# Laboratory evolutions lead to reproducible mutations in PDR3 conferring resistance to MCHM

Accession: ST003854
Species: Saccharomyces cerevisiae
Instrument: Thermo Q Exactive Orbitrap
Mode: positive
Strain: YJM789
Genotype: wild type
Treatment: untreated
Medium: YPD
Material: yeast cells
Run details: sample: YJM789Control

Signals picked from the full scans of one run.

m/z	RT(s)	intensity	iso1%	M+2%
136.076	235	8.5e4	-	-
113.071	235	7.6e4	-	-
238.000	235	7.4e4	-	-
133.106	235	7.2e4	-	-
275.186	235	6.6e4	-	-
354.717	236	2.6e5	-	-
61.048	236	2.0e5	-	-
362.703	236	1.5e5	-	-
168.123	236	9.2e4	-	-
145.097	236	6.7e4	-	-
547.400	237	8.7e5	40	-
62.044	237	8.5e5	-	-
62.038	237	5.7e5	-	-
83.071	237	3.7e5	-	-
342.190	237	1.5e5	-	-
69.046	237	8.4e4	-	-
179.126	237	7.6e4	-	-
160.061	237	7.5e4	-	-
84.058	237	1.5e6	-	-
101.072	237	1.3e6	-	-
83.050	237	4.5e5	-	-
103.064	237	1.1e5	-	-
269.211	237	1.0e5	-	-
117.066	237	9.7e4	-	-
569.381	237	9.2e4	-	-
120.056	237	8.5e4	-	-
271.227	237	7.8e4	-	-
140.011	238	1.4e6	-	-
196.155	238	1.3e5	-	-
392.288	238	9.2e4	-	-
191.962	238	9.1e4	-	-
223.118	238	7.2e4	-	-
282.911	238	6.3e4	-	-
83.149	239	7.4e4	-	-
295.152	239	6.1e4	-	-
85.068	240	1.5e5	-	-
83.058	241	9.2e5	-	-
83.072	241	4.5e5	-	-
186.076	241	5.5e4	-	-
141.114	241	5.4e4	-	-
61.027	241	5.8e4	-	-
84.058	242	1.5e6	6	-
183.965	242	7.4e4	-	-
215.980	242	7.0e4	-	-
397.220	242	5.8e4	-	-
56.050	243	6.6e5	-	-
191.164	243	7.2e4	-	-
279.094	243	7.0e4	-	-
172.153	243	7.0e4	-	-
62.061	243	6.5e4	-	-
419.315	243	5.4e4	-	-
209.154	243	5.4e4	-	-
75.064	243	4.6e4	-	-
204.087	243	4.4e4	-	-
83.072	244	4.2e5	-	-
83.053	244	1.7e5	-	-
403.233	244	8.7e4	-	-
375.238	244	7.6e4	-	-
346.277	244	5.3e4	-	-
131.054	244	4.6e4	-	-
346.186	244	3.7e4	-	-
422.238	245	3.7e4	-	-
83.072	245	3.2e5	-	-
97.077	245	2.9e5	-	-
185.118	245	6.9e4	-	-
195.138	245	5.8e4	-	-
182.082	245	4.1e4	-	-
369.352	246	2.2e5	33	-
446.254	246	6.1e4	-	-
127.112	246	5.6e4	-	-
292.176	246	5.1e4	-	-
61.054	246	4.5e4	-	-
279.159	247	8.6e4	-	-
241.144	247	6.2e4	-	-
195.102	248	7.6e4	-	-
143.107	248	4.8e4	-	-
745.364	248	4.7e4	-	-
373.186	249	3.2e5	18	-
303.144	249	1.6e5	-	-
285.133	249	1.2e5	-	-
303.290	249	7.6e4	-	-
98.097	249	6.0e4	-	-
227.164	249	5.3e4	-	-
257.139	249	5.1e4	-	-
114.074	249	9.6e4	-	-
199.170	249	8.9e4	-	-
338.218	249	4.8e4	-	-
275.258	250	1.6e5	-	-
345.154	250	9.9e4	-	-
129.128	250	6.2e4	-	-
131.071	250	6.1e4	-	-
151.112	250	6.0e4	-	-
322.186	250	5.5e4	-	-
549.406	251	5.1e4	-	-
286.165	251	4.6e4	-	-
57.070	251	4.5e4	-	-
239.128	251	4.5e4	-	-
239.164	252	6.1e4	-	-
200.201	252	5.5e4	-	-
284.295	252	4.9e4	-	-
89.072	253	9.2e4	-	-
269.176	253	6.9e4	-	-
256.264	253	6.5e4	-	-
267.160	253	5.3e4	-	-
227.128	253	8.2e4	-	-
233.079	253	7.7e4	-	-
277.105	254	5.1e4	-	-
421.262	254	4.7e4	-	-
87.056	254	4.6e4	-	-
506.296	254	4.3e4	-	-
169.170	256	5.1e4	-	-
258.170	256	4.8e4	-	-
134.097	257	5.8e4	-	-
151.123	257	5.0e4	-	-
79.990	257	2.1e6	-	-
229.166	257	1.5e5	-	-
153.139	257	7.4e4	-	-
140.068	258	4.3e5	-	-
265.112	258	1.1e5	-	-
158.041	258	7.8e4	-	-
221.186	258	7.5e4	-	-
146.093	258	6.0e4	-	-
116.144	258	5.5e4	-	-
157.097	258	5.5e4	-	-
164.144	258	5.2e4	-	-
326.342	258	5.1e4	-	-
401.266	258	5.0e4	-	-
83.064	259	3.9e5	-	-
492.281	259	6.0e4	-	-
130.065	259	4.8e4	-	-
172.153	260	6.1e4	-	-
95.025	260	5.8e4	-	-
369.226	260	5.7e4	-	-
400.218	260	5.6e4	-	-
138.103	261	7.1e4	-	-
138.092	261	6.6e4	-	-
227.164	261	5.2e4	-	-
137.046	262	6.4e4	-	-
268.104	264	7.7e4	-	-
204.123	265	2.9e5	-	-
570.458	265	7.3e4	-	-
180.139	265	5.2e4	-	-
67.030	265	5.1e4	-	-
351.294	265	5.0e4	-	-
200.165	265	4.6e4	-	-
195.161	265	9.8e4	-	-
111.081	266	6.3e4	-	-
226.180	266	5.3e4	-	-
279.159	266	4.8e4	-	-
286.165	266	4.8e4	-	-
80.994	267	6.1e4	-	-
388.394	267	5.3e4	-	-
522.327	267	4.9e4	-	-
125.071	267	4.8e4	-	-
295.152	269	5.8e4	-	-
57.071	270	5.8e4	-	-
120.056	271	4.9e4	-	-
122.082	273	6.4e4	-	-
322.186	273	6.0e4	-	-
268.212	273	5.5e4	-	-
352.306	273	6.4e4	-	-
356.192	273	5.5e4	-	-
586.380	273	5.5e4	-	-
384.347	274	6.7e4	-	-
314.269	274	6.3e4	-	-
199.133	274	4.8e4	-	-
123.092	276	6.6e4	-	-
603.466	276	5.2e4	-	-
169.170	277	7.4e4	-	-
424.254	277	4.6e4	-	-
158.041	277	6.2e4	-	-
129.086	277	5.8e4	-	-
95.025	277	5.1e4	-	-
428.249	277	4.6e4	-	-
164.144	277	4.6e4	-	-
116.144	278	6.1e4	-	-
408.296	278	6.0e4	-	-
284.295	278	5.1e4	-	-
393.286	278	4.7e4	-	-
241.144	278	4.7e4	-	-
492.281	279	6.8e4	-	-
508.312	281	5.1e4	-	-
369.226	281	5.8e4	-	-
372.223	281	4.8e4	-	-
244.227	282	5.5e4	-	-
226.180	282	5.5e4	-	-
267.160	282	5.1e4	-	-
138.092	284	6.7e4	-	-
454.301	285	6.1e4	-	-
158.041	285	5.5e4	-	-
286.202	285	6.4e4	-	-
356.192	285	6.1e4	-	-
681.483	285	5.4e4	-	-
314.269	286	7.0e4	-	-
537.536	286	5.0e4	-	-
275.278	287	6.3e4	-	-
334.338	287	6.0e4	-	-
315.179	287	5.7e4	-	-
395.320	287	5.2e4	-	-
416.301	289	6.0e4	-	-
